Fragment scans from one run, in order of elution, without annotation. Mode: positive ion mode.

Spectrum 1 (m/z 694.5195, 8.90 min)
n	mass/charge	I
1	117.0871	95.9
2	157.1206	30.2
3	175.1278	67.5
4	186.1236	26.6
5	233.1727	100.0
6	291.2123	30.8
7	309.2745	34.7
8	337.1003	50.0
9	389.2561	24.8
10	465.3410	43.7

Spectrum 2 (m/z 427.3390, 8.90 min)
n	mass/charge	I
1	109.1017	9.9
2	137.0932	10.9
3	147.1123	10.8
4	221.1370	9.9
5	229.1923	10.6
6	237.1394	15.2
7	287.2010	9.9
8	407.3243	9.6
9	425.3123	12.2
10	427.3360	100.0

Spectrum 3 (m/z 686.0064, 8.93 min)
n	mass/charge	I
1	117.0867	100.0
2	157.1185	27.2
3	166.1240	25.7
4	175.1288	95.7
5	233.1650	26.7
6	291.2128	22.2
7	337.1030	31.2
8	389.2590	24.0
9	526.4398	25.4
10	683.4717	28.2

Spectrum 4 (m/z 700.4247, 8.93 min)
n	mass/charge	I
1	117.0870	40.8
2	321.0575	29.0
3	331.2067	33.7
4	349.0526	100.0
5	350.0517	25.6
6	351.0654	36.4
7	367.0621	83.0
8	423.1282	38.9
9	505.3349	23.5
10	621.4139	34.1

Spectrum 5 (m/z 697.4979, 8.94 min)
n	mass/charge	I
1	117.0871	43.5
2	175.1285	100.0
3	186.1197	25.6
4	233.1718	67.4
5	291.2146	33.0
6	349.0538	24.2
7	367.0631	26.4
8	389.2502	25.7
9	423.1270	33.5
10	621.4155	19.9

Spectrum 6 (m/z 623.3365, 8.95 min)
n	mass/charge	I
1	184.0672	9.4
2	313.2323	32.3
3	325.1940	14.5
4	337.1061	11.1
5	357.2592	26.6
6	521.2590	8.9
7	567.2784	11.0
8	621.3185	11.9
9	621.4091	100.0
10	623.3356	99.2

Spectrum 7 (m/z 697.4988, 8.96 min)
n	mass/charge	I
1	117.0875	73.9
2	157.1175	54.2
3	175.1283	79.8
4	186.1198	59.6
5	233.1726	100.0
6	291.2138	94.0
7	367.0628	53.5
8	389.2474	52.2
9	423.1230	50.6
10	447.2906	69.5

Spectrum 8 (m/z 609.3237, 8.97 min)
n	mass/charge	I
1	309.2728	30.0
2	310.2807	23.7
3	327.2249	37.2
4	395.3674	22.9
5	413.3750	9.2
6	479.2669	16.1
7	497.1985	13.5
8	553.2585	40.0
9	554.2612	12.3
10	609.3229	100.0

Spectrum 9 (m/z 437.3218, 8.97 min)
n	mass/charge	I
1	91.0504	7.9
2	135.1157	12.4
3	159.0392	6.0
4	187.1409	7.2
5	233.1828	6.2
6	270.2296	8.2
7	309.2731	6.0
8	332.2273	6.5
9	380.2278	6.4
10	437.3214	100.0

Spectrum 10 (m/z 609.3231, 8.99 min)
n	mass/charge	I
1	309.2769	29.5
2	327.2251	100.0
3	395.3646	43.4
4	413.3742	31.6
5	414.3766	16.5
6	479.2606	22.1
7	497.1971	15.5
8	507.2536	19.1
9	553.2567	25.6
10	609.3295	78.4

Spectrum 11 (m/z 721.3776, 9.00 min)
n	mass/charge	I
1	199.1269	9.3
2	223.1301	5.7
3	337.1083	6.4
4	367.0617	6.3
5	533.3028	6.8
6	665.3158	9.6
7	719.3793	8.0
8	719.4651	8.5
9	719.5021	9.0
10	721.3734	100.0

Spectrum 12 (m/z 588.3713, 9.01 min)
n	mass/charge	I
1	165.0139	9.0
2	190.9937	18.1
3	209.0051	40.7
4	236.9990	100.0
5	238.0027	9.6
6	255.0109	54.9
7	256.0143	11.5
8	311.0727	11.8
9	312.0804	4.5

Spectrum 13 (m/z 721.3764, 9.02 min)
n	mass/charge	I
1	151.0687	4.8
2	199.1236	5.0
3	263.1150	4.4
4	297.0201	6.1
5	339.0701	5.3
6	621.3122	4.7
7	665.3154	7.6
8	666.3143	4.5
9	719.4681	6.2
10	721.3770	100.0

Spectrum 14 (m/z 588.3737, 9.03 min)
n	mass/charge	I
1	165.0140	6.1
2	190.9927	20.6
3	209.0043	55.3
4	210.0116	6.2
5	236.9995	100.0
6	238.0027	11.5
7	255.0102	60.0
8	256.0133	4.9
9	273.0229	3.9
10	311.0757	8.3

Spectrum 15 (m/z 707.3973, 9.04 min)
n	mass/charge	I
1	89.0553	7.0
2	337.0981	7.6
3	365.1335	85.6
4	366.1377	22.7
5	649.3179	14.1
6	651.3348	8.0
7	687.4999	7.6
8	705.3855	59.0
9	705.5166	7.0
10	707.3960	100.0

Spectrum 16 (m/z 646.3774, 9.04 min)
n	mass/charge	I
1	248.9994	26.4
2	267.0119	100.0
3	268.0135	13.1
4	285.0228	29.6
5	313.0162	44.6
6	341.0856	20.7
7	365.1334	32.2
8	643.3896	84.9
9	643.4761	22.9
10	644.3984	58.1

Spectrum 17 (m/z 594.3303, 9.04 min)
n	mass/charge	I
1	159.1122	25.3
2	233.0717	21.2
3	237.9973	20.6
4	359.2707	18.0
5	463.1873	39.3
6	481.2132	23.4
7	537.2678	91.2
8	591.3201	22.5
9	592.4109	21.5
10	594.3322	100.0

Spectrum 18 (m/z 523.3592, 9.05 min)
n	mass/charge	I
1	95.0544	4.8
2	135.1068	4.7
3	150.1384	4.9
4	151.0712	4.8
5	253.2504	5.0
6	309.2738	7.0
7	313.2739	7.1
8	435.3171	5.9
9	521.3376	6.5
10	523.3568	100.0

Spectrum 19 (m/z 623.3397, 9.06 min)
n	mass/charge	I
1	161.1255	15.3
2	164.0595	10.1
3	191.0045	12.8
4	313.2311	33.0
5	314.2323	11.4
6	337.1003	26.2
7	393.2013	15.6
8	415.1622	9.8
9	621.4113	89.8
10	623.3392	100.0

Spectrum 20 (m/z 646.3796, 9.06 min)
n	mass/charge	I
1	264.9922	22.4
2	267.0111	48.7
3	285.0197	29.5
4	313.0147	33.9
5	337.1045	18.7
6	365.1335	25.8
7	643.3891	100.0
8	643.4680	26.2
9	644.3967	69.2
10	644.4857	26.3

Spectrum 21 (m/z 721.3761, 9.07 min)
n	mass/charge	I
1	89.0553	9.1
2	175.1288	12.2
3	199.1288	9.3
4	337.0995	19.9
5	621.3282	6.8
6	651.3351	5.8
7	665.3145	8.0
8	719.3863	6.5
9	719.5146	7.2
10	721.3745	100.0

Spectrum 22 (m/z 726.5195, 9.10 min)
n	mass/charge	I
1	117.0887	100.0
2	175.1282	91.0
3	186.1234	26.6
4	215.1459	22.9
5	233.1707	51.1
6	244.1614	24.0
7	291.2166	23.4
8	447.2959	23.0
9	723.4791	72.5
10	724.5082	31.7

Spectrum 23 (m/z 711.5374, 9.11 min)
n	mass/charge	I
1	117.0889	12.3
2	175.1275	17.2
3	365.1315	28.9
4	366.1341	12.3
5	367.1407	14.6
6	708.3947	48.2
7	709.4011	14.7
8	709.4542	40.6
9	709.5176	37.7
10	711.5387	100.0

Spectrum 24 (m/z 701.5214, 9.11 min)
n	mass/charge	I
1	175.1259	39.1
2	351.0710	51.2
3	367.0674	32.1
4	369.0796	100.0
5	423.1352	64.8
6	425.1431	83.3
7	540.4605	51.0
8	555.2845	34.2
9	698.9639	69.2
10	699.4719	93.8

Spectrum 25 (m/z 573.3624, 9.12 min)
n	mass/charge	I
1	165.0134	11.3
2	167.0269	10.3
3	183.0252	11.3
4	211.0215	16.6
5	239.0152	21.3
6	257.0268	100.0
7	258.0298	11.5
8	261.1122	8.5
9	337.1003	9.4
10	365.1367	14.0

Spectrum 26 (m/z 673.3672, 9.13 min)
n	mass/charge	I
1	293.0652	3.2
2	305.1277	4.3
3	351.1387	3.4
4	365.1266	3.7
5	407.2031	41.9
6	408.2036	11.6
7	543.2411	4.4
8	617.3005	14.3
9	671.3782	4.4
10	673.3668	100.0

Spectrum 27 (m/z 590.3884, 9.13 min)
n	mass/charge	I
1	165.0134	6.8
2	183.0268	6.8
3	211.0218	11.1
4	239.0148	17.0
5	257.0270	100.0
6	258.0311	8.2
7	275.0371	4.9
8	313.0877	4.3

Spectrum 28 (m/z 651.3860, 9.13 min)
n	mass/charge	I
1	207.0028	10.7
2	232.9830	14.2
3	250.9941	14.1
4	278.9881	73.3
5	296.9995	18.8
6	335.0494	11.5
7	337.1017	100.0
8	338.1042	17.2
9	353.0607	7.8
10	595.3423	6.3

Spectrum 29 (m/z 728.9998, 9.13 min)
n	mass/charge	I
1	117.0862	34.3
2	175.1297	22.4
3	186.1220	21.3
4	215.1427	29.5
5	233.1723	39.4
6	291.2127	19.9
7	389.2464	31.4
8	447.2925	34.5
9	505.3353	23.5
10	728.9981	100.0

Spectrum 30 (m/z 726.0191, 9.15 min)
n	mass/charge	I
1	115.0717	28.1
2	117.0874	71.9
3	157.1199	30.1
4	175.1299	81.2
5	186.1215	43.5
6	215.1432	31.1
7	233.1706	100.0
8	291.2151	54.0
9	447.2891	37.7
10	505.3346	31.3

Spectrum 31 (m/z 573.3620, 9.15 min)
n	mass/charge	I
1	167.0317	10.6
2	171.0257	36.3
3	183.0272	28.1
4	211.0214	25.8
5	239.0147	22.0
6	243.0142	7.6
7	257.0272	100.0
8	258.0268	10.6
9	275.0311	8.5
10	571.4044	7.6

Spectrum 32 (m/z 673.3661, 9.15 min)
n	mass/charge	I
1	133.0815	5.5
2	195.0593	4.8
3	279.1204	8.8
4	407.2020	42.3
5	408.2083	10.7
6	487.1730	5.4
7	543.2340	4.3
8	617.3071	5.2
9	618.3074	4.4
10	673.3678	100.0

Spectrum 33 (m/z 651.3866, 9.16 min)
n	mass/charge	I
1	207.0040	27.2
2	232.9812	19.0
3	278.9869	82.0
4	279.9904	8.0
5	296.9987	18.4
6	335.0499	13.7
7	337.1030	100.0
8	338.1070	14.8
9	353.0641	12.7
10	409.1225	8.8

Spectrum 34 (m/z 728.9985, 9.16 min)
n	mass/charge	I
1	117.0874	34.8
2	175.1307	24.8
3	186.1230	27.6
4	389.2520	19.1
5	447.2900	30.2
6	505.3363	33.4
7	563.3742	19.1
8	726.4841	26.0
9	727.4827	21.8
10	728.9977	100.0

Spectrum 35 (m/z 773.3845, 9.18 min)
n	mass/charge	I
1	184.0689	8.6
2	291.2284	8.5
3	365.1349	7.3
4	461.3520	8.9
5	699.3132	10.0
6	769.6108	6.9
7	770.4869	8.4
8	771.4789	7.1
9	771.5707	9.3
10	773.3821	100.0

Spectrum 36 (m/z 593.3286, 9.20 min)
n	mass/charge	I
1	165.0124	9.5
2	199.1351	20.9
3	239.0169	11.7
4	257.0257	100.0
5	258.0284	11.0
6	537.2633	33.1
7	538.2675	10.0
8	539.2836	12.8
9	591.4002	13.3
10	593.3277	95.7

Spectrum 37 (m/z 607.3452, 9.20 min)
n	mass/charge	I
1	224.9948	9.8
2	365.1296	9.7
3	549.2786	18.3
4	551.2841	29.7
5	552.2742	10.3
6	553.2651	10.4
7	605.3339	14.1
8	605.3842	11.3
9	605.4203	13.4
10	607.3435	100.0

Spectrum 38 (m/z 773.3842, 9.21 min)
n	mass/charge	I
1	117.0871	20.3
2	337.0927	11.4
3	371.0485	10.2
4	487.1731	19.1
5	488.1711	14.7
6	717.3292	13.5
7	769.5235	14.9
8	770.6014	13.9
9	771.5219	21.0
10	773.3861	100.0

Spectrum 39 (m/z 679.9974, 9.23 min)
n	mass/charge	I
1	117.0883	6.7
2	337.1041	53.5
3	338.1032	14.4
4	365.1351	100.0
5	366.1418	23.5
6	367.1346	6.6
7	509.4041	5.7
8	677.4381	5.1
9	677.4983	5.3
10	678.3945	6.4

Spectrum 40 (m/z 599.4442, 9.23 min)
n	mass/charge	I
1	177.0157	8.8
2	236.9961	12.1
3	239.0140	9.4
4	299.2259	9.2
5	323.0784	13.1
6	333.1343	7.7
7	351.1422	8.9
8	365.1344	7.7
9	597.4323	24.6
10	599.4453	100.0

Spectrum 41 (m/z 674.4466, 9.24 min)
n	mass/charge	I
1	251.1240	21.7
2	277.0692	45.3
3	295.0786	31.0
4	305.0634	100.0
5	323.0751	98.3
6	337.1025	31.2
7	365.1398	21.9
8	379.1374	83.1
9	407.2069	21.7
10	435.1996	32.8

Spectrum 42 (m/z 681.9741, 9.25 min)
n	mass/charge	I
1	271.0763	5.1
2	289.0886	4.3
3	337.1024	17.3
4	338.1079	6.6
5	345.1522	6.1
6	365.1332	30.2
7	366.1338	7.9
8	401.2187	9.4
9	679.4019	100.0
10	680.4070	45.6

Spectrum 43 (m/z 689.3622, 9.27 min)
n	mass/charge	I
1	197.0056	29.4
2	227.1250	9.7
3	424.2154	10.1
4	479.2565	58.5
5	480.2656	28.5
6	497.2679	38.6
7	633.2924	26.1
8	687.4240	23.0
9	687.5001	26.7
10	689.3629	100.0

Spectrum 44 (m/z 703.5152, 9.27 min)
n	mass/charge	I
1	175.1288	31.1
2	233.1700	21.3
3	365.1336	43.3
4	425.1434	21.3
5	505.3346	17.5
6	540.4609	100.0
7	541.4681	35.8
8	701.4307	48.6
9	701.5161	24.7
10	703.5142	38.3

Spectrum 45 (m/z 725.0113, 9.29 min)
n	mass/charge	I
1	115.0711	85.0
2	117.0867	56.4
3	157.1178	45.1
4	185.1147	100.0
5	233.1758	47.2
6	387.2347	41.3
7	621.4144	48.3
8	721.3747	50.4
9	723.3906	85.0
10	723.4866	96.9

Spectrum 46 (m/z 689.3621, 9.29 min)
n	mass/charge	I
1	197.0063	12.7
2	215.0122	12.7
3	233.0247	13.2
4	479.2580	35.8
5	497.2710	46.7
6	510.4450	15.4
7	545.3058	22.0
8	634.3085	12.8
9	687.5032	12.7
10	689.3616	100.0

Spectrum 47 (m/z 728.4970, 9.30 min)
n	mass/charge	I
1	115.0714	41.3
2	117.0872	27.2
3	157.1166	22.9
4	227.1237	40.0
5	387.2366	45.7
6	724.4695	23.2
7	725.3871	33.1
8	725.4655	32.9
9	725.5177	37.4
10	728.4960	100.0

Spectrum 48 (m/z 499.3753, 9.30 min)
n	mass/charge	I
1	191.1425	6.6
2	195.0604	5.7
3	211.0269	8.4
4	257.0277	7.5
5	315.1759	6.5
6	399.3176	5.8
7	466.4100	6.6
8	496.4156	6.2
9	497.3678	9.0
10	499.3695	100.0

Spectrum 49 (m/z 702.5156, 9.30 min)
n	mass/charge	I
1	117.0874	17.5
2	133.0820	15.3
3	175.1296	19.4
4	233.1673	21.7
5	367.2657	16.0
6	540.4582	100.0
7	541.4647	18.2
8	699.4470	22.8
9	699.5006	18.6
10	702.5125	19.4

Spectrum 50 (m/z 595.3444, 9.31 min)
n	mass/charge	I
1	189.0910	4.4
2	199.1293	9.2
3	260.0374	4.9
4	261.1218	5.7
5	261.1889	5.3
6	309.2742	9.2
7	314.1033	5.1
8	465.2168	4.4
9	539.2889	8.2
10	595.3461	100.0

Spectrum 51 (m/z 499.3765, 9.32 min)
n	mass/charge	I
1	151.0821	7.8
2	167.1060	9.3
3	205.1192	7.6
4	209.1142	8.7
5	225.1612	8.4
6	459.3110	13.1
7	460.3242	7.4
8	465.3674	14.0
9	497.3759	19.9
10	499.3705	100.0

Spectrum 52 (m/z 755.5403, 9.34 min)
n	mass/charge	I
1	115.0697	29.7
2	117.0876	77.3
3	157.1175	37.5
4	175.1299	86.8
5	233.1726	100.0
6	291.2125	29.2
7	389.2504	34.2
8	560.5011	63.2
9	563.3691	27.6
10	722.5566	40.8

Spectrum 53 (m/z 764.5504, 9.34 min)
n	mass/charge	I
1	117.0878	16.9
2	260.2326	14.8
3	283.2598	41.3
4	337.0949	13.7
5	365.1380	14.9
6	566.4724	28.1
7	584.4857	100.0
8	585.4913	42.4
9	602.4875	21.2
10	603.4990	12.8

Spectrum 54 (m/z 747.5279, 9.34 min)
n	mass/charge	I
1	117.0902	22.9
2	133.0829	25.3
3	233.1680	24.0
4	291.1898	13.8
5	311.2891	22.2
6	313.2940	12.5
7	745.3901	55.3
8	745.4698	25.3
9	745.5433	30.5
10	747.5216	100.0

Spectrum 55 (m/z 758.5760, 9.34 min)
n	mass/charge	I
1	117.0882	36.2
2	175.1314	100.0
3	243.2096	36.9
4	260.2378	81.1
5	278.2424	31.7
6	447.2909	98.3
7	505.3360	43.9
8	542.4885	34.4
9	563.3820	36.3
10	621.4136	32.9

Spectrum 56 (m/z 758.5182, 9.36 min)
n	mass/charge	I
1	117.0866	59.8
2	175.1330	52.4
3	186.1217	76.9
4	233.1651	42.2
5	447.2961	40.9
6	505.3338	48.3
7	560.4973	41.2
8	679.4597	36.0
9	755.5334	44.7
10	758.5091	100.0

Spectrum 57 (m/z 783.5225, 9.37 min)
n	mass/charge	I
1	125.0911	9.7
2	150.0620	10.6
3	184.0706	28.3
4	337.0966	12.3
5	380.7344	10.3
6	389.2717	11.6
7	606.5301	9.7
8	780.5586	33.1
9	781.5607	32.6
10	783.5177	100.0

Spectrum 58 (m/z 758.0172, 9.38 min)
n	mass/charge	I
1	117.0860	20.8
2	157.1180	23.7
3	175.1292	58.2
4	215.1413	17.7
5	389.2496	27.8
6	447.2873	27.0
7	563.3679	26.3
8	755.0393	17.7
9	755.5471	34.0
10	758.0192	100.0

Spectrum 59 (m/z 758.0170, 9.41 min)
n	mass/charge	I
1	175.1284	23.7
2	186.1189	24.9
3	215.1410	22.8
4	233.1711	26.2
5	389.2457	21.2
6	505.3299	28.4
7	563.3758	19.8
8	621.4131	25.1
9	755.5452	30.1
10	758.0198	100.0

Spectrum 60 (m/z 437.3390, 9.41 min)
n	mass/charge	I
1	131.0805	11.3
2	133.0972	7.8
3	149.0856	7.3
4	235.1603	9.4
5	271.2332	8.2
6	301.2462	7.0
7	392.3332	7.4
8	405.3325	8.3
9	419.3258	11.1
10	437.3357	100.0

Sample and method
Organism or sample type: Homo sapiens
MS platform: maXis
Study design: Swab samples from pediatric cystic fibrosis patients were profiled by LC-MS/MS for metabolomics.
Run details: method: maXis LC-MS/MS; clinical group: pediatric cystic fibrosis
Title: Pediatric CF samples
